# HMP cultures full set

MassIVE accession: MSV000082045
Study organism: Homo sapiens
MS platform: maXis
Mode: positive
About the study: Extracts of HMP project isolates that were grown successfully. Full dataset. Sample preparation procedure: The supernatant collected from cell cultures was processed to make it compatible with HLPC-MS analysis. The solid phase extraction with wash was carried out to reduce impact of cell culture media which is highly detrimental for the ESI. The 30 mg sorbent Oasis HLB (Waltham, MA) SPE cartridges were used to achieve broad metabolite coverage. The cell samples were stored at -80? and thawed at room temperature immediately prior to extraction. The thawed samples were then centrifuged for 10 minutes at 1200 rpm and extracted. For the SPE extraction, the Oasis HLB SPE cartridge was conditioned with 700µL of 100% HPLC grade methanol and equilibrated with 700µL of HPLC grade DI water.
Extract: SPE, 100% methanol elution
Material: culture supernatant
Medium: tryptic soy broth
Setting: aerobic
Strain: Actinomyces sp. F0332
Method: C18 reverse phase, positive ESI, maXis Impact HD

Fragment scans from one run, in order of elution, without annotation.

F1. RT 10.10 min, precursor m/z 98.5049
strong (>30%): 86.9964 96.0021
medium (5-30%): 77.9912 90.9391 97.0029
weak (<5%): 82.9892 86.0009 87.9973 95.0040

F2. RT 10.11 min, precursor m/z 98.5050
strong (>30%): 86.9964 96.0018
medium (5-30%): 77.9900 90.9404 97.0016
weak (<5%): 85.9991 95.0048

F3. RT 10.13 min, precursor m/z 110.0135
strong (>30%): 86.9962 96.0020
medium (5-30%): 77.9902 85.9983 95.0038 99.0062 105.0077
weak (<5%): 87.9971 90.9401 97.0027 98.0050 106.0083 110.0137

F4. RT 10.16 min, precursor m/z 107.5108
strong (>30%): 85.9979 95.0046
medium (5-30%): 84.0078 86.9981 87.9984 89.9317 89.9540 99.9392 104.0117 105.9469

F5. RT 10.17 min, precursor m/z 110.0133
strong (>30%): 86.9961 96.0017
medium (5-30%): 77.9902 99.0063 105.0074
weak (<5%): 85.9971 87.9951 95.0051 97.0016 99.9415 106.0081

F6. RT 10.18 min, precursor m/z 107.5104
strong (>30%): 85.9982 95.0047
medium (5-30%): 75.9403 79.0464 86.9947 88.9235 93.0131 95.0758 96.0034
weak (<5%): 88.1067 99.9408

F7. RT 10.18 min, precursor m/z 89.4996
strong (>30%): 86.9959
medium (5-30%): 77.9902 85.9991
weak (<5%): 87.0592

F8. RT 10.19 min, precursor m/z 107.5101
strong (>30%): 85.9980 95.0030 96.0032
medium (5-30%): 76.9954 84.0145 86.9947 88.9221 89.9311 93.0127 101.0053 103.9957 104.0088 104.0292 105.0077
weak (<5%): 90.8989

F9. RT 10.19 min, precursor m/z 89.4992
strong (>30%): 86.9963
medium (5-30%): 77.9904 85.9982

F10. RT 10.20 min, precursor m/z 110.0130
strong (>30%): 86.9960 96.0018
medium (5-30%): 77.9896 95.0042 99.0053 105.0073
weak (<5%): 85.9983 87.9968 97.0015 98.0075 99.9406 110.0124

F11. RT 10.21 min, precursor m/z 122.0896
strong (>30%): 105.0626
medium (5-30%): 88.0135 90.9396 99.9402 108.9497 113.9588 122.0907
weak (<5%): 79.0456 79.9756 84.9511 86.9944 97.0207 98.0129 98.9346 100.0150 103.0307 105.9487 106.0646 107.9432 109.9388 111.9630 115.9379 117.9404 117.9613

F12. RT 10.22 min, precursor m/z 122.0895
strong (>30%): 105.0625
medium (5-30%): 79.0460 90.9389 99.9402 106.0680 113.9569 117.9517 122.0900
weak (<5%): 88.9445 89.9319 96.0353 100.9375 103.0387 105.9281 108.9500 115.9277 119.0046

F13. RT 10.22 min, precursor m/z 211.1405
strong (>30%): 211.1380
medium (5-30%): 84.9507 86.0886 98.0510 120.9754 125.9807 138.1236 143.9840 149.9327 154.0721 163.8968 164.9788 166.0304 168.0437 171.0767 171.9441 172.9476 183.1472 185.0566 185.1539 190.0041 204.9156 204.9456 206.0321

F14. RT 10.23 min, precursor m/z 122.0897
strong (>30%): 105.0621 113.9558
medium (5-30%): 79.0445 90.9434 99.9386 100.9349 103.0478 117.9540 122.0890
weak (<5%): 77.0301 81.0259 88.0133 97.9442 104.0418 108.9516 115.9362 116.9697 120.0021

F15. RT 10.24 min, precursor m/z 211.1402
strong (>30%): 211.1410
medium (5-30%): 84.9510 86.0895 114.0806 125.0667 149.9341 154.0702 187.9460 194.0894
weak (<5%): 98.0499 105.0248 115.9935 125.9713 131.9686 138.1238 141.9684 143.9672 150.9389 153.0568 162.9640 175.9977 182.9888 183.1451 201.0099 205.8546

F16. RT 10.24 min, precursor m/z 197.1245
strong (>30%): 197.1249
medium (5-30%): 85.9405 86.9464 93.0536 98.0553 113.9329 117.9289 118.9293 119.9363 125.9559 128.9431 140.9457 142.9628 143.9191 145.9549 152.9847 153.9558 154.0669 154.9594 154.9816 170.9672 172.9720 175.9600 176.0153 179.1211 190.8604 194.9837
weak (<5%): 132.9447 137.0177 165.9753

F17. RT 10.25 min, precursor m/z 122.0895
strong (>30%): 105.0632
medium (5-30%): 90.9413 99.9389 104.0514 113.9566 122.0901
weak (<5%): 108.9525 115.9345 117.9518

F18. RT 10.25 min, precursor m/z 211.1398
strong (>30%): 211.1419
medium (5-30%): 86.0869 113.0222 123.0863 147.9416 153.0627 183.1454 186.9328 200.8937
weak (<5%): 86.0528 86.0692 95.0692 111.9617 114.0821 125.0634 127.0773 138.1210 149.9299 150.9211 152.9571 155.9675 166.9821 168.9429 174.9968 191.8774 206.9007

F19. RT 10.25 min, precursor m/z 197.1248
strong (>30%): 197.1235
medium (5-30%): 112.9735 123.1118 140.9514 141.1334 145.9241 154.0634 154.9618 166.0533 169.1378 172.9713
weak (<5%): 88.9347 102.9371 111.1322 113.9518 114.9349 125.0004 125.9598 129.9194 131.9362 141.9484 143.9716 147.9676 161.0665 185.0815

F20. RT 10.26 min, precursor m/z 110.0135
strong (>30%): 86.9965 96.0019
medium (5-30%): 77.9905 87.9984 99.0066 105.0071
weak (<5%): 85.9993 97.0042 98.0060 99.9423

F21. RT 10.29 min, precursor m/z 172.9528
strong (>30%): 131.9271 149.9369 150.0092
medium (5-30%): 80.9812 84.9284 84.9474 90.8990 91.9002 92.8963 98.9774 99.9423 103.9998 106.9853 108.9795 116.9155 122.0115 125.9584 126.9166 130.9393 130.9594 131.9979 132.9228 140.9488 142.9599 143.9934 148.9754 151.9279 151.9539 156.0327 167.9337

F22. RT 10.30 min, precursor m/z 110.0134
strong (>30%): 86.9962 96.0019
medium (5-30%): 77.9903 99.0052 105.0082
weak (<5%): 85.9976 87.9993 95.0047 97.0038 98.0062 99.9406 106.0073

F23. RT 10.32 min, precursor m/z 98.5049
strong (>30%): 86.9957 96.0007
medium (5-30%): 77.9889 85.9979 95.0033 96.9989
weak (<5%): 90.9348

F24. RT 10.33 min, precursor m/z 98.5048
strong (>30%): 86.9964 96.0011
medium (5-30%): 77.9891 82.9893 85.9988 87.0558 87.9986 88.0073 88.9451 90.9762 95.0057
weak (<5%): 89.9310 90.9359 91.9400

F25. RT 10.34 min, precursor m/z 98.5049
strong (>30%): 86.9958 96.0018
medium (5-30%): 77.9864 87.1048 87.9908 90.9434 95.0021

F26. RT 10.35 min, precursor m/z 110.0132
strong (>30%): 86.9963 96.0020
medium (5-30%): 99.0053 105.0075
weak (<5%): 77.9912 85.9990 87.9972 95.0049 97.0020 98.0069

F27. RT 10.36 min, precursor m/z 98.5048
strong (>30%): 86.9949 96.0013
medium (5-30%): 85.9978 97.0035
weak (<5%): 87.9963 91.1199

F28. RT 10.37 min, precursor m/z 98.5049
strong (>30%): 86.9963 96.0011
medium (5-30%): 77.9911 82.9894 86.0010 87.0819 90.9369 92.0981

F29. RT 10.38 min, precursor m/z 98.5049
strong (>30%): 86.9960
medium (5-30%): 77.9882 85.9981 95.0035 95.9984

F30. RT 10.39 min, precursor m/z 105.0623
strong (>30%): 105.0617
medium (5-30%): 79.0440 94.0041 103.0474

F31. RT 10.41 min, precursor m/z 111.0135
strong (>30%): 86.9966 96.0017
medium (5-30%): 87.9982 97.0020 99.0059 105.0067
weak (<5%): 77.9930 91.9959 99.9403 106.0081

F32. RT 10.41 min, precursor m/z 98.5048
strong (>30%): 96.0014
medium (5-30%): 86.9953
weak (<5%): 77.9876 90.9392

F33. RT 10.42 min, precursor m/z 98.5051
strong (>30%): 86.9963 96.0025
medium (5-30%): 77.9902 90.9451 95.0048
weak (<5%): 85.9977 88.0182 95.8578 96.0617 96.1232 96.9979

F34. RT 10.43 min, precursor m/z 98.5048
strong (>30%): 86.9950 96.0021
medium (5-30%): 77.9904 82.9896

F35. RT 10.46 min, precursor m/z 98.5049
strong (>30%): 86.9966 96.0000
medium (5-30%): 77.9902 95.0118

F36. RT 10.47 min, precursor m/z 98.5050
strong (>30%): 86.9965 96.0022
medium (5-30%): 81.9914 85.9994 90.9394 95.9436

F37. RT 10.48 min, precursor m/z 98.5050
strong (>30%): 86.9961 96.0017
medium (5-30%): 85.9985 95.0048 97.0025
weak (<5%): 90.9420

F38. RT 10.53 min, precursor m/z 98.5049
strong (>30%): 86.9961
medium (5-30%): 88.9366 96.0033
weak (<5%): 77.9087 85.9989

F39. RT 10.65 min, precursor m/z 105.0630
strong (>30%): 105.0617
medium (5-30%): 79.0470 90.0123 103.0501

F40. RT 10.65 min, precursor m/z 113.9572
strong (>30%): 90.9406 113.9558
medium (5-30%): 89.9919 100.9356
weak (<5%): 79.0415
